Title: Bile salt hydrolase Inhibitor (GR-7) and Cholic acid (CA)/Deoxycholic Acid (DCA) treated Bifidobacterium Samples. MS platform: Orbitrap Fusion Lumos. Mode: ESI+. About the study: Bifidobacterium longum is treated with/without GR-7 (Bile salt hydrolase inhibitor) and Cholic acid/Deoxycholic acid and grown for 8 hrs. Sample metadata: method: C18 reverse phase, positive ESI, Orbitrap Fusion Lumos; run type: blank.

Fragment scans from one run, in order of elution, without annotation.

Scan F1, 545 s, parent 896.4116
# m/z (Th),rel_int
134.1040,177
153.9643,194
155.0702,1000
173.0799,197
241.1076,246
293.1229,199
293.3060,205
327.1447,345
345.1556,377
423.0309,224
431.1919,316
517.2258,255

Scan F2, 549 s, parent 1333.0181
# m/z (Th),rel_int
129.1023,385
284.2432,297
329.8719,272
386.9026,247
605.2805,292
697.2784,281
899.4950,281
1176.2332,445
1271.8776,937
1327.0592,435
1327.2373,1000
1330.1527,309
1330.4108,434
1331.5096,307

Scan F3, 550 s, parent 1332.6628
# m/z (Th),rel_int
355.8418,278
1119.3945,520
1196.0264,1000
1245.0818,340
1300.3473,689
1306.7693,489
1306.9408,578
1316.9358,350
1319.5193,379
1322.3080,289
1324.1003,295
1324.4414,298
1325.0072,295
1328.5065,268

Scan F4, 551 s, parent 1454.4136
# m/z (Th),rel_int
129.1022,165
153.1187,151
174.9555,150
533.4380,216
993.4205,212
1108.9791,213
1192.4724,269
1351.4608,299
1446.2924,237
1450.0264,235
1450.7220,215
1452.6238,261
1452.6710,165
1452.7993,1000

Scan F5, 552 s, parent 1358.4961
# m/z (Th),rel_int
133.8563,171
208.0282,249
228.2200,285
459.0916,238
730.5857,278
808.0078,303
1205.5229,958
1309.2054,1000

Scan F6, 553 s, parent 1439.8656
# m/z (Th),rel_int
129.1021,306
184.8435,245
189.1033,208
310.8666,241
396.9942,246
399.3622,245
405.8216,245
645.1690,339
776.0326,283
1149.2158,340
1207.1017,249
1360.4156,359
1424.9514,1000
1426.2321,648

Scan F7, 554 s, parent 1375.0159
# m/z (Th),rel_int
133.9873,195
183.0793,281
189.1191,272
311.2177,280
368.2317,290
559.8213,291
562.1693,307
628.7814,272
1182.4734,290
1267.3358,475
1339.6105,1000
1353.3414,327

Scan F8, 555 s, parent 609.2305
# m/z (Th),rel_int
92.0513,42
136.0695,44
142.9860,46
264.2389,50
274.7933,52
279.9241,54
292.0080,42
388.3481,46
410.4572,45
444.3595,44
549.9532,48
609.2303,1000

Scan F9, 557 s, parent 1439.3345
# m/z (Th),rel_int
230.9445,309
266.8008,321
429.1068,299
482.8878,432
527.1724,351
949.8351,396
1103.0726,527
1178.3759,396
1399.8525,464
1427.8535,526
1430.6281,627
1433.5637,485
1435.0884,456
1436.1665,1000

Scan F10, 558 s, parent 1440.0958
# m/z (Th),rel_int
412.8985,331
679.0658,390
809.9675,363
875.1938,393
1169.3875,532
1278.0574,782
1314.6992,532
1352.7595,536
1365.0504,411
1382.4664,861
1400.1638,403
1437.2330,422
1438.3162,557
1440.0850,1000

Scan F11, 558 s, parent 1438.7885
# m/z (Th),rel_int
467.9426,375
909.1303,345
1318.8005,338
1343.3726,537
1409.9185,514
1410.4238,483
1427.3308,388
1432.5775,576
1434.3167,413
1434.6624,366
1435.2405,369
1435.8558,1000
1436.0635,437
1436.8438,436

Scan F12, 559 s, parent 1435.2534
# m/z (Th),rel_int
129.1017,230
185.1407,199
217.8137,183
260.2572,192
286.9495,193
1092.4918,245
1217.5961,502
1232.5480,261
1348.5325,361
1422.7209,225
1424.9623,199
1431.3939,262
1432.3662,398
1433.6447,1000

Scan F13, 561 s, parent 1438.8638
# m/z (Th),rel_int
152.8882,149
175.1224,153
183.0572,160
207.1129,154
248.0025,191
897.2591,204
1132.9918,202
1292.9937,284
1410.4447,214
1433.3221,242
1435.7939,193
1436.0750,297
1437.1963,400
1438.8649,1000

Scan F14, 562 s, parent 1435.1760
# m/z (Th),rel_int
140.8713,394
166.9244,418
236.2468,593
506.4993,563
854.0714,544
1008.9592,663
1105.0575,544
1196.6426,645
1395.5127,1000
1431.0811,748
1432.5034,900
1432.9677,611

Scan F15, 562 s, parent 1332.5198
# m/z (Th),rel_int
120.0804,426
142.9539,563
147.0315,471
237.2836,500
268.3029,631
440.3678,695
546.9178,739
549.4666,677
564.0243,592
915.1282,849
1323.2964,925
1327.2961,1000
1328.2388,899
1330.7294,764

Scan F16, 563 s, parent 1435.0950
# m/z (Th),rel_int
129.1024,180
144.1583,164
345.6505,225
354.3497,265
404.9709,269
681.3406,240
683.2598,213
1130.0939,286
1187.8810,261
1425.3921,306
1432.2480,300
1433.5521,1000

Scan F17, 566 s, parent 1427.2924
# m/z (Th),rel_int
153.1760,186
204.9661,226
375.1142,359
379.2085,275
478.5212,286
737.5681,266
822.9501,265
1085.9225,319
1194.9065,506
1292.2587,422
1314.2579,511
1353.2594,1000
1369.1582,329

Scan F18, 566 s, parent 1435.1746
# m/z (Th),rel_int
694.2965,302
1086.3157,375
1103.6874,431
1114.8385,320
1221.5317,398
1344.1809,677
1355.7749,593
1399.0366,1000
1407.9730,481
1418.6276,411
1431.0194,320
1431.7784,346
1432.4747,378
1433.5573,484

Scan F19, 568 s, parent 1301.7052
# m/z (Th),rel_int
117.0208,297
118.1463,307
120.1282,318
276.8275,418
293.1076,412
326.0410,454
452.2406,413
509.8866,405
538.7335,478
578.1036,422
1130.0406,445
1205.4335,650
1242.4557,583
1245.4065,1000

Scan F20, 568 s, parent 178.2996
# m/z (Th),rel_int
124.1581,711
134.0961,1000

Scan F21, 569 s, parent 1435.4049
# m/z (Th),rel_int
230.8057,202
290.8113,214
570.5072,210
576.5345,239
584.6406,234
788.8409,250
815.0800,263
1001.1635,293
1221.9163,269
1372.1608,395
1407.9070,601
1424.1686,1000
1430.6021,297
1433.6462,363

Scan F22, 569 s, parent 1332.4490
# m/z (Th),rel_int
127.0529,480
159.8091,377
187.8554,629
428.6786,755
640.0255,524
879.5101,717
987.9661,635
1140.2605,1000
1303.6570,777
1329.6014,694

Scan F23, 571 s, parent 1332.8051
# m/z (Th),rel_int
349.8391,611
388.0646,562
462.8730,651
553.4946,669
744.5180,614
789.8213,565
844.8810,606
1049.2723,633
1097.3893,585
1262.1648,852
1322.0930,997
1323.4330,766
1330.0259,639
1331.2440,1000

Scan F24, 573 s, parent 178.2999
# m/z (Th),rel_int
58.9745,772
75.0262,922
91.0544,912
93.8762,781
134.0957,1000
144.9942,924

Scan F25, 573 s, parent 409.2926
# m/z (Th),rel_int
81.9903,63
84.8710,56
96.0552,48
96.0591,49
110.9987,44
123.9927,54
146.9219,58
312.3046,52
363.4096,55
409.2924,1000

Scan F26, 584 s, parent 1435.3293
# m/z (Th),rel_int
151.1212,181
179.1167,162
196.1406,202
203.2063,218
247.7534,198
526.6586,261
580.6469,200
995.1580,218
1328.4476,238
1339.5994,438
1405.4486,1000
1420.1527,385
1420.3452,395
1432.3547,249

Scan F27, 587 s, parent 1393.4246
# m/z (Th),rel_int
304.1623,353
424.9996,393
732.9129,349
770.0510,424
1200.7646,465
1206.9053,692
1282.5254,676
1301.5292,750
1306.3989,501
1320.5746,802
1326.8376,410
1331.3076,497
1360.2499,1000
1385.7400,629

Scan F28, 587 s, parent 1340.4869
# m/z (Th),rel_int
137.8884,208
150.1366,230
152.1561,218
228.1349,319
274.8408,329
312.0345,361
353.8253,322
571.7629,339
624.0500,342
1295.7184,1000

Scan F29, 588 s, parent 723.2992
# m/z (Th),rel_int
145.1814,102
623.3336,107
701.2474,107
723.3033,1000

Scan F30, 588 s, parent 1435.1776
# m/z (Th),rel_int
237.0146,338
1135.6465,445
1278.7567,384
1289.1698,448
1348.2339,364
1358.2537,577
1369.5237,576
1393.8760,703
1421.1700,452
1425.4673,479
1426.7909,495
1429.0907,516
1433.6277,1000
